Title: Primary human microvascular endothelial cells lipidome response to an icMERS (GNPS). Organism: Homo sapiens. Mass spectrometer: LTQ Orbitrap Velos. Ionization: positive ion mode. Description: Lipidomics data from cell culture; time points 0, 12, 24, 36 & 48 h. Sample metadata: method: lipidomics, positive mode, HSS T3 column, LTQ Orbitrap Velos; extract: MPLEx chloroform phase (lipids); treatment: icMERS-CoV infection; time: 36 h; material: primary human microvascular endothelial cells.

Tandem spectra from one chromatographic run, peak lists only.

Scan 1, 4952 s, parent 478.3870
419.851:100 360.838:35 304.903:24 322.914:22 167.993:9 263.901:8 102.127:6 418.854:4 245.889:3 121.100:2 191.811:2 127.014:2 267.841:2 213.149:2

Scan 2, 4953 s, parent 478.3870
460.390:100 420.032:46 461.470:43 167.852:20 436.971:16 293.171:11 309.368:11 443.444:10 361.200:9 416.488:7 279.249:7 295.293:6 449.904:6 404.463:5 359.269:5 313.389:5 446.443:5 393.185:5

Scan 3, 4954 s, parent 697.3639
323.277:100 680.289:70 679.622:26 580.701:23 340.029:20 311.268:12 599.561:10 678.531:8 637.431:6 552.506:5 609.086:5 566.683:5 451.470:4 638.603:3 426.416:3 581.598:3 594.195:3 654.785:3

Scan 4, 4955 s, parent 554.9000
537.881:100 536.831:31 520.548:5 470.497:4 536.073:3 538.805:3 494.400:3 479.398:2 480.373:2 519.384:2 323.147:2 289.232:2 261.768:2 469.493:2 481.298:2 313.370:1 495.134:1

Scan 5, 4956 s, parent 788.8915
788.892:100 184.073:17 284.331:11 285.334:2 256.298:1 124.999:1

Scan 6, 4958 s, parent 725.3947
351.389:100 608.709:88 708.260:71 666.469:39 340.112:32 627.646:27 706.769:24 364.292:16 365.153:8 237.145:8 665.556:7 598.543:6 594.755:6 443.492:6 580.883:6 667.657:6 407.320:5 515.795:5

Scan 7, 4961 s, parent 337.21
319.351:100 310.360:23 320.235:21 221.242:18 274.341:17 291.363:16 295.316:15 293.293:15 163.069:14 281.314:13 273.316:11 263.177:11 283.223:10 123.114:9 294.065:9 301.285:8 243.290:7 302.212:7

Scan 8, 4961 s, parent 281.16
150.026:100 151.027:87 149.023:60 241.987:15 195.066:13 193.889:12 111.997:12 257.017:10 158.087:10 118.946:9

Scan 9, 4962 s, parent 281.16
207.142:100 206.125:41 204.961:27 263.251:18 151.108:12 150.041:11 149.066:11 264.147:4 245.300:4 235.215:3 246.224:3 155.157:2 185.070:2 169.140:2 142.988:1 180.871:1

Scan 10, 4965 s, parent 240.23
181.180:100 182.079:96 222.281:52 169.186:40 223.167:38 180.220:37 155.169:26 164.127:26 199.060:17 151.174:11 207.128:10 156.186:9 152.141:9 198.077:5 136.169:5 54.954:5 188.093:4 81.053:3

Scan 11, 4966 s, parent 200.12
183.118:100 182.061:91 154.186:84 140.098:60 160.079:33 103.004:28 166.153:23 141.984:16 141.110:14 112.106:13 114.084:11 123.149:9 147.152:8 156.011:8 122.122:5

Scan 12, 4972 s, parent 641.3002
624.401:100 267.278:56 623.658:33 339.951:22 622.644:19 583.543:6 524.678:5 249.216:4 383.269:4 153.125:4 510.439:4 283.313:4 284.279:3 340.652:3 420.183:3 556.327:2 399.479:2 581.427:2

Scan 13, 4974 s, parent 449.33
141.074:100 291.229:99 290.138:88 142.165:76 309.231:48 289.063:30 143.182:20 308.270:19 148.932:7 391.355:6 307.189:5 365.389:4 151.004:4 394.192:3 413.235:3 150.162:3 345.333:2 392.276:2

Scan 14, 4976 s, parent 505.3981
487.549:100 488.409:81 497.475:49 447.284:44 489.232:40 374.349:25 478.415:24 299.841:17 490.161:17 469.383:16 109.081:16 463.467:16 336.261:14 370.068:13 341.284:12 385.431:12 429.294:12 289.142:11

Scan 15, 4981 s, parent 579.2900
301.162:100 562.698:29 561.558:5 571.315:3 324.391:3 563.493:2 239.243:2 518.474:2 519.458:2 504.481:1 560.797:1 282.237:1 296.248:1 281.149:1

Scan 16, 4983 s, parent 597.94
581.478:100 580.768:76 580.043:60 525.181:49 537.896:48 540.474:46 539.793:35 561.408:28 311.132:27 510.571:23 327.303:21 409.753:19 154.116:19 441.451:18 524.425:16 447.430:15 538.761:14 451.507:12

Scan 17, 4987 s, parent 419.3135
275.153:100 127.110:55 261.168:38 85.118:29 149.140:24 401.342:21 289.118:20 360.963:19 293.253:19 377.390:15 402.427:12 279.339:6 307.268:5 247.225:4 265.223:4 375.385:3 383.184:3 340.233:3

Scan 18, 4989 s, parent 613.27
596.423:100 595.764:75 339.826:54 358.153:37 357.163:30 594.763:23 605.283:21 264.268:15 552.625:14 555.522:11 553.417:11 474.206:11 356.198:10 584.446:9 550.640:8 593.521:8 578.726:8 580.257:8

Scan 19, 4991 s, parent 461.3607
289.100:100 303.123:75 141.103:73 155.104:65 85.106:41 307.173:41 99.104:41 321.263:34 149.022:12 83.114:9 113.149:9 403.172:4 443.393:4 153.902:3 166.997:3 287.792:3 401.244:2 444.522:2

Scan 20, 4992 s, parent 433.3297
275.164:100 289.165:87 141.083:81 127.132:72 85.109:47 307.185:38 99.084:28 293.153:28 149.090:27 416.368:9 288.335:8 415.454:7 320.938:7 322.959:7 375.292:4 424.814:2 154.120:2 286.908:2

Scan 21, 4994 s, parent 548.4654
531.370:100 530.488:74 490.391:63 532.438:27 313.289:24 348.334:20 520.533:20 417.081:19 502.707:18 413.382:17 491.301:16 383.362:15 388.408:15 306.167:12 489.359:11 488.717:11 449.225:10 296.155:10

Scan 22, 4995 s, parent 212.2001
195.223:100 166.149:78 57.972:59 153.197:43 152.186:37 178.182:26 171.013:25 177.115:16 114.126:13 128.150:10 154.189:9 149.107:8 188.952:7 118.006:5 172.031:3 123.960:3

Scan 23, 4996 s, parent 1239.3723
1221.414:100 1188.272:58 1222.140:45 1035.121:39 1181.312:32 1154.439:26 915.931:25 1083.815:24 986.093:18 884.279:17 333.134:16 1201.858:16 690.668:16 890.022:15 1209.277:14 474.678:14 757.290:13 769.529:13

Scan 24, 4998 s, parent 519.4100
501.503:100 502.503:56 461.382:50 492.525:30 486.915:17 319.385:16 445.344:16 417.704:15 179.093:15 294.246:13 278.239:13 288.932:12 293.094:12 271.137:12 435.467:11 341.318:11 434.014:10 491.196:10

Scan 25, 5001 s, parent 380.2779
363.328:100 362.235:93 321.283:39 321.997:24 344.129:22 295.334:21 281.194:21 252.263:20 320.265:13 248.307:12 346.355:12 260.154:11 242.017:11 292.282:10 345.341:9 306.173:9 108.003:8 227.155:8

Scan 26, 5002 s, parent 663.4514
495.264:100 551.327:75 607.390:22 439.202:13 663.454:3

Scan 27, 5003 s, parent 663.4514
607.427:100 551.330:17 646.821:8

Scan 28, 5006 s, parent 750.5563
390.437:100 732.808:77 364.391:77 733.917:53 387.436:30 692.469:16 509.357:15 494.525:14 471.454:14 662.781:14 463.552:14 626.411:13 518.226:13 652.702:13 624.531:12 690.494:12 576.489:12 704.705:11

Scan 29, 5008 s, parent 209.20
191.012:100 148.999:98 167.008:61 189.208:3 100.130:2 168.031:2

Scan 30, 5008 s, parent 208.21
100.112:100

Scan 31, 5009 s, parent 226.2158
180.209:100 166.170:72 58.004:45 185.023:45 209.161:45 167.160:28 155.128:25 152.109:25 164.150:18 186.194:16 192.234:11 226.215:10 137.108:9 124.107:8 184.081:8 151.165:8 194.234:7 198.250:4

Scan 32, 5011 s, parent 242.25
184.220:100 182.038:97 143.183:29 196.242:28 183.056:25 156.197:8 225.196:6 201.140:4 170.183:4 156.860:3 195.242:3 200.082:3 86.121:3 181.118:2 188.217:2 214.247:2 159.853:1 171.103:1

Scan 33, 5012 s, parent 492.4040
447.474:100 474.472:88 475.414:60 434.327:40 432.513:37 270.315:36 329.295:27 274.200:20 450.423:16 446.351:14 416.169:12 326.282:12 249.185:11 461.672:11 266.269:10 380.222:10 483.878:10 449.697:10

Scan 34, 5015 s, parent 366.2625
348.232:100 349.350:84 308.952:63 331.259:40 321.369:30 323.353:18 172.907:18 350.045:16 252.096:14 280.232:14 354.174:12 352.188:11 340.217:11 325.210:10 364.213:10 70.046:10 303.168:9 292.313:8

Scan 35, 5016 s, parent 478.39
419.851:100 360.838:29 322.913:24 304.903:21 167.993:8 102.127:7 418.858:4 263.902:2 103.131:2 436.851:2 416.794:2 220.765:2 257.854:1 102.006:1

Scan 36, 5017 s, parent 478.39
460.461:100 461.437:38 419.952:27 436.704:22 168.017:21 421.395:15 393.175:14 418.412:13 419.136:10 470.750:9 295.340:8 222.010:8 239.193:8 359.322:7 443.319:7 343.083:6 462.247:6 435.269:5

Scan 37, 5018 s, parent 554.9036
537.788:100 536.635:18 470.369:8 469.309:5 538.442:3 354.284:3 298.299:3 371.224:3 496.370:2 367.250:2 428.525:2 270.329:2 365.286:2 454.389:2 497.446:2 309.230:1 494.367:1 495.429:1

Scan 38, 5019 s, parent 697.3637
323.377:100 680.376:98 679.461:44 340.068:27 580.760:23 639.550:12 311.370:11 660.596:10 662.581:7 552.809:6 550.352:6 678.023:5 441.363:5 573.639:4 579.520:4 585.263:4 223.261:4 637.647:4

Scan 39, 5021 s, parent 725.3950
351.430:100 608.825:100 708.504:80 707.688:48 340.050:43 666.612:34 627.662:27 706.829:17 640.553:15 665.976:12 580.936:11 553.335:10 605.771:9 638.690:9 664.638:8 397.339:7 473.127:7 668.030:7

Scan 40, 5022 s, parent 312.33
294.241:100 295.140:79 252.189:45 253.293:28 227.075:24 140.178:20 251.113:19 277.049:19 101.018:18 109.117:17 234.222:16 270.172:16 240.276:16 255.170:15 280.279:15 137.082:14 152.072:13 256.270:12

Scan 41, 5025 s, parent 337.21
319.200:100 320.152:32 295.186:22 277.319:20 280.981:14 234.197:13 163.038:11 222.972:10 197.233:10 181.072:7 254.995:7 179.035:7 209.242:7 329.049:7 249.232:7 135.021:6 278.972:6 294.000:6

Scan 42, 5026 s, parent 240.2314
182.012:100 194.218:80 180.230:73 222.138:71 181.121:71 183.197:23 164.207:14 197.024:13 207.247:13 157.077:10 184.972:9 152.140:9 133.151:8 111.137:8 125.122:7 71.078:7 196.196:6 204.256:6

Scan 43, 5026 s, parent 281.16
150.026:100 151.028:70 149.023:58 281.159:22 232.968:10 223.947:9 120.865:9 159.854:9

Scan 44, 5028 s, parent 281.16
207.082:100 206.063:38 205.087:22 151.023:16 150.070:14 263.250:9 149.116:5 245.201:4 167.031:2 236.182:2 246.239:2 253.173:2 204.186:2 165.071:2 235.218:2 240.186:2 265.320:2 239.277:1

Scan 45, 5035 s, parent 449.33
290.246:100 141.112:83 291.148:76 309.345:37 289.113:37 308.341:27 100.087:15 149.154:11 431.297:8 150.066:7 307.247:7 391.286:4 432.827:4 293.252:3 389.184:3 179.200:3 319.876:2 364.924:2

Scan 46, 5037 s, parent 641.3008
624.299:100 623.504:29 339.987:24 524.604:7 249.113:5 605.638:5 312.292:5 581.785:5 578.719:4 622.229:4 151.051:4 367.348:4 567.397:3 583.608:3 235.003:3 554.704:2 568.824:2 283.301:2

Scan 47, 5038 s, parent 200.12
183.122:100 182.180:52 158.999:35 140.165:25 103.061:18 160.055:14 101.136:11 58.933:6 99.111:5 157.868:4 110.034:4 102.044:3 120.094:2

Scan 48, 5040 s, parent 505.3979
487.466:100 488.348:61 447.234:41 459.724:41 445.381:34 478.506:25 179.153:22 421.093:20 244.215:19 123.115:18 497.187:17 371.020:17 210.928:15 446.155:15 469.512:15 489.083:14 155.006:13 473.326:11

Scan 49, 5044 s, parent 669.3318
652.273:100 295.280:81 340.049:30 552.545:25 311.358:11 550.890:8 283.341:8 566.967:6 650.844:6 553.189:4 436.134:3 598.771:3 609.390:3 534.939:3 312.320:3 660.548:3 649.173:3 195.220:3

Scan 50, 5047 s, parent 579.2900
301.130:100 562.759:33 571.374:2 239.190:2 268.312:2 561.435:2 521.371:1 267.310:1 520.485:1 560.634:1 519.498:1 518.366:1

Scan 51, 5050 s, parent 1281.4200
1029.832:100 1263.647:90 1264.533:58 338.385:51 930.021:49 1235.428:47 913.760:46 575.737:41 919.795:41 1253.390:36 1160.301:36 1226.107:35 1137.614:33 982.327:33 365.325:27 1233.550:25 780.524:24 1196.836:24

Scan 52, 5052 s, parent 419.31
360.838:100 149.023:13 335.831:5 359.829:3 412.507:2 263.898:2 129.020:1 113.039:1 307.989:1 366.941:1

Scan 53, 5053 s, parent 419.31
275.193:100 289.262:28 401.335:21 149.023:19 293.232:17 261.196:16 361.114:16 307.284:13 402.343:11 359.235:8 279.155:7 99.110:6 325.313:5 375.085:4 363.253:4 378.281:4 302.024:3 334.058:3

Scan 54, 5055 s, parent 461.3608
289.107:100 303.136:93 141.102:86 155.158:67 85.096:44 99.096:41 307.164:41 321.249:36 149.024:10 113.144:7 83.104:7 443.463:4 403.393:4 461.360:4 167.128:2 405.477:2 442.843:2 401.307:1

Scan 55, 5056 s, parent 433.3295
289.106:100 275.214:71 127.076:66 141.113:65 85.103:46 307.171:24 293.190:23 99.074:23 149.108:18 274.262:7 416.223:6 320.971:4 415.388:4 322.992:4 83.102:4 375.133:4 303.243:2 287.360:2

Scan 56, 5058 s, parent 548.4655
530.586:100 531.502:82 475.477:32 532.438:22 409.192:18 489.326:16 311.883:16 414.853:16 488.311:16 461.384:13 241.176:13 305.238:12 518.607:11 491.497:11 325.274:10 513.594:10 407.355:10 299.185:8

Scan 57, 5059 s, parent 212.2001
141.184:100 152.163:54 166.192:49 126.108:33 194.179:31 195.139:26 58.048:26 123.061:22 155.204:20 179.211:16 169.205:15 127.119:14 150.190:10 170.176:9 142.047:9 153.135:8 124.143:6 171.132:6

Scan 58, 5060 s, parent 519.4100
501.550:100 502.589:79 461.391:69 492.687:34 407.291:34 434.391:30 445.362:28 438.248:27 459.093:24 503.361:24 394.373:23 478.148:22 387.099:18 476.893:18 210.093:17 421.678:16 485.431:16 324.210:16

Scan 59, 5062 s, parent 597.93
579.527:100 580.424:100 538.289:97 581.508:82 513.131:64 537.225:48 540.516:39 570.483:31 563.672:30 539.266:27 385.317:26 353.252:25 309.330:25 551.363:24 410.079:24 427.940:23 354.364:21 352.179:21

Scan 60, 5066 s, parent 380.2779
362.333:100 363.244:56 281.869:27 292.330:23 158.153:18 322.142:17 256.192:17 321.200:16 244.123:15 319.316:15 267.326:13 210.970:13 107.998:12 280.315:12 288.306:12 295.241:12 293.309:11 309.311:11

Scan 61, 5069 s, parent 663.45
607.433:100 551.350:17 646.835:7 608.367:1 606.106:1 352.437:1

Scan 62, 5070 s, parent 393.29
376.364:100 149.050:65 281.220:54 375.396:40 150.007:34 280.311:28 151.063:18 168.086:12 263.162:10 167.203:9 262.302:8 294.277:7 253.236:6 279.207:6 239.246:6 309.333:6 332.794:5 169.003:5

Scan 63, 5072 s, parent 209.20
148.988:100 191.005:86 167.016:51 139.160:9 168.063:3

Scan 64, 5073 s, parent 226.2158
166.113:100 180.197:76 209.267:75 100.129:60 140.177:49 141.101:36 167.134:32 164.136:31 185.028:26 58.023:19 155.101:19 186.040:16 142.171:14 194.217:10 165.191:10 138.145:9 123.061:9 134.100:7

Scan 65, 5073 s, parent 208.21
208.205:100 208.169:23 207.193:1 208.146:1

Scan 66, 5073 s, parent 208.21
191.064:100 180.213:88 149.057:79 167.075:49 191.861:31 189.959:14 100.070:10 151.159:9 139.144:4 168.191:4

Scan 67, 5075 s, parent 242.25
184.218:100 182.054:82 143.088:69 224.263:38 182.956:30 200.157:12 225.277:11 181.071:6 169.119:6 111.085:4 201.083:4 179.169:4 214.097:3 233.207:2 131.080:2 206.186:2 167.192:2 107.952:1

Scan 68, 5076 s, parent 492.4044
447.510:100 474.422:73 270.245:41 483.786:24 465.023:22 224.186:18 475.506:17 432.385:15 417.069:15 450.019:14 305.063:12 179.086:12 448.347:11 433.306:10 390.282:10 357.156:9 407.242:7 431.092:7

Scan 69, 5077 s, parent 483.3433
466.445:100 465.533:36 425.365:24 475.202:24 329.295:22 343.211:21 423.251:20 467.468:14 383.427:14 441.193:11 181.115:11 424.195:11 299.749:10 426.253:10 227.128:10 283.208:8 442.323:8 203.184:8

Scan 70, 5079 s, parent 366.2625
308.912:100 349.419:94 339.807:38 305.833:38 320.383:28 306.838:27 321.203:17 293.249:14 324.297:13 198.148:12 156.202:11 267.146:11 311.205:9 281.267:7 142.178:7 236.056:7 262.858:7 295.348:6

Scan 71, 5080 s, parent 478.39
419.851:100 360.838:24 304.904:21 322.914:18 167.993:8 102.127:7 418.856:4 263.902:3 336.932:2 359.840:2 350.234:2 300.930:2 417.308:1 443.940:1 430.289:1 173.107:1 167.211:1 127.878:1

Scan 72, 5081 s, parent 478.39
460.259:100 433.436:51 419.856:48 470.320:45 419.162:45 461.182:43 418.313:29 437.052:26 192.130:18 349.336:15 447.409:15 421.226:14 462.029:12 293.118:11 263.116:10 168.120:10 193.202:9 175.162:9

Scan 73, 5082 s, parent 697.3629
680.308:100 323.369:100 305.371:18 340.048:17 580.757:14 678.851:12 311.339:12 639.411:10 637.483:8 599.631:6 550.541:5 612.844:4 636.503:4 677.641:4 424.242:4 566.667:4 379.420:3 362.171:3

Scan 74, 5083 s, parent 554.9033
537.830:100 536.668:24 470.432:11 497.291:6 296.311:5 496.462:3 313.235:2 535.939:2 519.515:2 546.203:2 494.883:2 498.176:2 469.737:2 397.388:2 547.069:1 451.363:1 520.355:1 509.574:1
